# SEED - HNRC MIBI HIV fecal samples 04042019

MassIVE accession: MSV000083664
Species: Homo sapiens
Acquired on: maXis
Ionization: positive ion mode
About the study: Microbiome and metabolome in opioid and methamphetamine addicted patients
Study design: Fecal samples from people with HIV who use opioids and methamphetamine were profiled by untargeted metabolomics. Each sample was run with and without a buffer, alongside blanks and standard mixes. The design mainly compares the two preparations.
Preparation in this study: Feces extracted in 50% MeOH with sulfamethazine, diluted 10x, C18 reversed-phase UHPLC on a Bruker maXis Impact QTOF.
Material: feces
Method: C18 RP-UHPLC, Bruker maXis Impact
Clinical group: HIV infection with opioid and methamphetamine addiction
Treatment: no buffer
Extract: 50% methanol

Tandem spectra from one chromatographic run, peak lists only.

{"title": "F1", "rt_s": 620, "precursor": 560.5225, "peakList": {"126.0372": 30,"278.2826": 30,"350.2845": 27,"560.5195": 999}}

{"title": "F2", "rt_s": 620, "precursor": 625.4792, "peakList": {"393.9675": 43,"477.9894": 57,"540.0059": 177,"558.0142": 58,"622.0283": 999,"623.0288": 305,"625.4812": 157}}

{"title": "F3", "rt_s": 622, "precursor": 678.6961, "peakList": {"321.2404": 119,"324.2037": 63,"380.2445": 74,"431.7857": 74,"572.3522": 61,"612.4566": 112,"617.4515": 165,"618.4446": 113,"675.1993": 66,"675.4450": 67,"676.2346": 85,"676.4366": 69,"676.6387": 173,"678.6963": 999}}

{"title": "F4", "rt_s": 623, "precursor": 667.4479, "peakList": {"108.0856": 22,"175.1330": 34,"216.9218": 31,"438.2869": 34,"548.4969": 22,"612.4559": 93,"662.6403": 23,"663.9302": 27,"664.4387": 58,"665.4285": 43,"667.4520": 999}}

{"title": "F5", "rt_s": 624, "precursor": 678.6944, "peakList": {"321.2385": 597,"322.2441": 135,"324.2007": 108,"433.2737": 62,"460.3028": 65,"496.3258": 62,"525.3470": 59,"548.5024": 82,"617.4511": 125,"618.4603": 87,"676.4291": 200,"676.6344": 135,"676.8315": 109,"678.6934": 999}}

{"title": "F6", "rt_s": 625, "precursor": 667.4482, "peakList": {"90.9762": 15,"206.8929": 14,"216.9189": 14,"233.1755": 16,"380.2362": 16,"389.2537": 22,"438.2905": 16,"548.4996": 34,"563.3699": 22,"612.4476": 28,"613.4560": 14,"621.4034": 25,"664.4241": 16,"667.4515": 999}}

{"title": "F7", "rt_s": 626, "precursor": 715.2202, "peakList": {"309.2575": 209,"337.2516": 136,"355.2664": 214,"412.2855": 78,"430.2989": 106,"431.3053": 64,"548.5081": 107,"592.5244": 87,"593.5294": 72,"661.4875": 81,"712.1459": 74,"712.2131": 106,"713.4471": 388,"715.2144": 999}}

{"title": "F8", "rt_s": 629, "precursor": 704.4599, "peakList": {"355.0673": 125,"651.5009": 140,"661.4814": 98,"673.4764": 999,"674.4902": 111,"689.9525": 63,"692.9588": 72,"700.9517": 72,"701.4070": 56,"701.4715": 94,"701.8040": 128,"702.1459": 56,"702.4885": 69,"704.4631": 572}}

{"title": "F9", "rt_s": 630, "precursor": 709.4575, "peakList": {"651.4916": 97,"652.4944": 64,"661.4744": 95,"673.4782": 999,"674.4792": 534,"675.4891": 111}}

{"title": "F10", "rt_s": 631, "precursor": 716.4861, "peakList": {"237.0731": 44,"578.5048": 62,"661.4833": 54,"673.4783": 395,"674.4817": 132,"675.4790": 75,"703.9657": 85,"713.4435": 530,"714.2618": 132,"714.4470": 271,"714.6505": 62,"714.8560": 101,"714.9625": 445,"716.4879": 999}}

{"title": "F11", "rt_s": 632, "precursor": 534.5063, "peakList": {"126.0376": 34,"264.2695": 161,"278.2834": 39,"282.2779": 97,"324.2726": 45,"426.7982": 25,"520.5129": 35,"531.3625": 44,"531.4840": 202,"532.4891": 133,"534.5059": 999}}

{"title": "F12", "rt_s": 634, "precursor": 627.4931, "peakList": {"209.1153": 43,"223.0619": 88,"266.9992": 42,"281.0417": 42,"355.0702": 166,"356.0746": 51,"371.1060": 43,"560.5013": 285,"561.5098": 89,"623.9066": 44,"624.0340": 240,"625.3923": 999,"625.4788": 590,"627.4930": 953}}

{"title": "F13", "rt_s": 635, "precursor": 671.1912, "peakList": {"80.9473": 63,"216.9245": 59,"606.4922": 106,"606.5383": 136,"607.5462": 90,"659.9349": 90,"667.4482": 82,"667.7911": 478,"668.1270": 122,"668.4549": 121,"669.4191": 999,"671.1908": 517}}

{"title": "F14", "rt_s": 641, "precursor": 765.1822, "peakList": {"525.8535": 46,"701.5399": 41,"729.4836": 40,"729.7287": 58,"751.7347": 36,"761.6947": 42,"762.0665": 41,"762.5030": 158,"762.7513": 238,"762.8770": 56,"763.0048": 249,"763.2529": 94,"763.5010": 96,"765.1849": 999}}

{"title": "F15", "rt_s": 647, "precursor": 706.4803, "peakList": {"80.9464": 65,"419.2542": 30,"646.8589": 27,"653.5164": 68,"675.4940": 180,"685.7031": 30,"686.8015": 83,"687.1217": 27,"695.4515": 30,"703.4629": 31,"703.5159": 45,"704.5090": 33,"706.4819": 999}}

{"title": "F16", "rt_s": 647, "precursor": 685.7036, "peakList": {"562.5213": 87,"617.4495": 125,"682.4539": 88,"685.7028": 999}}

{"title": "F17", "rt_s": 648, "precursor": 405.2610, "peakList": {"142.0592": 41,"293.1323": 31,"405.2591": 999}}

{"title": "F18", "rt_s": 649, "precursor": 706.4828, "peakList": {"80.9474": 49,"438.2810": 16,"554.3706": 14,"621.4274": 18,"622.4112": 15,"653.5135": 28,"675.4910": 195,"676.4733": 13,"702.5182": 13,"703.4680": 31,"703.5139": 39,"703.9495": 14,"704.7108": 15,"706.4826": 999}}

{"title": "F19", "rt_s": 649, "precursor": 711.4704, "peakList": {"80.9470": 113,"82.9440": 47,"419.2569": 94,"653.5164": 248,"654.5148": 165,"675.4921": 999,"676.4948": 445,"677.4973": 115,"707.7159": 51,"707.9659": 226,"708.2188": 111,"708.4657": 93,"708.6545": 86,"711.4666": 79}}

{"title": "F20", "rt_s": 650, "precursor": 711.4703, "peakList": {"80.9475": 158,"419.2534": 64,"420.2530": 71,"653.5128": 234,"654.5071": 131,"675.4924": 999,"676.4952": 431,"677.5041": 86,"687.1392": 62,"696.9535": 66,"707.9652": 134,"708.2182": 125,"708.4605": 103,"711.4613": 93}}

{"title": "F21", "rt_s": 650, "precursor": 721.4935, "peakList": {"419.2523": 180,"420.2578": 42,"675.4933": 999,"676.4953": 493,"677.4941": 132,"685.4379": 621,"686.4410": 69,"707.4684": 54,"718.4741": 209,"718.7239": 291,"718.9690": 205,"719.2228": 151,"719.4652": 50,"721.4918": 323}}

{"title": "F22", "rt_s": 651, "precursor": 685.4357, "peakList": {"682.2454": 7,"685.4357": 999}}

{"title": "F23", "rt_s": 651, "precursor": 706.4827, "peakList": {"447.2922": 13,"467.3047": 12,"495.2664": 29,"496.2762": 12,"496.3293": 14,"551.3355": 27,"607.3893": 45,"608.3892": 13,"663.4529": 35,"664.4532": 18,"675.4976": 43,"691.2410": 22,"703.5091": 18,"706.4822": 999}}

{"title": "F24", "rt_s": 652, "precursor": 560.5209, "peakList": {"158.9605": 26,"560.5225": 999}}

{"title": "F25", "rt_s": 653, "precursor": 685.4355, "peakList": {"685.4359": 999,"685.7043": 5}}

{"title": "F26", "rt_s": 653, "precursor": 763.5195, "peakList": {"101.0701": 999,"102.0737": 65,"701.5075": 98,"702.5096": 86,"706.1526": 53,"706.4813": 68,"706.8167": 46,"744.4893": 52,"760.4774": 42}}

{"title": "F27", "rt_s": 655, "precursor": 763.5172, "peakList": {"101.0704": 999,"637.5215": 47,"701.5189": 83,"702.5130": 115,"706.1439": 108,"706.4809": 98,"706.8151": 89,"707.1618": 74,"722.4836": 43,"743.9896": 46,"744.2379": 79}}

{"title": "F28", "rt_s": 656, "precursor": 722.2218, "peakList": {"685.4360": 999,"686.4418": 277,"722.2261": 150}}

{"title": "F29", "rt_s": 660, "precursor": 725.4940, "peakList": {"685.4357": 999,"686.4399": 480,"687.4395": 159,"689.5154": 47,"690.5159": 51,"710.9741": 45,"711.2197": 59,"721.9737": 96,"722.2157": 164,"722.4771": 273,"722.7336": 129,"722.9716": 65,"723.4752": 63,"725.4941": 643}}

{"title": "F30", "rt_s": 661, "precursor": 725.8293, "peakList": {"467.8054": 32,"668.5236": 33,"685.4352": 598,"686.4431": 291,"687.4415": 52,"689.5105": 98,"711.2230": 59,"711.4649": 30,"721.9679": 35,"722.2245": 167,"722.4763": 170,"722.7252": 126,"722.9855": 42,"725.8284": 999}}
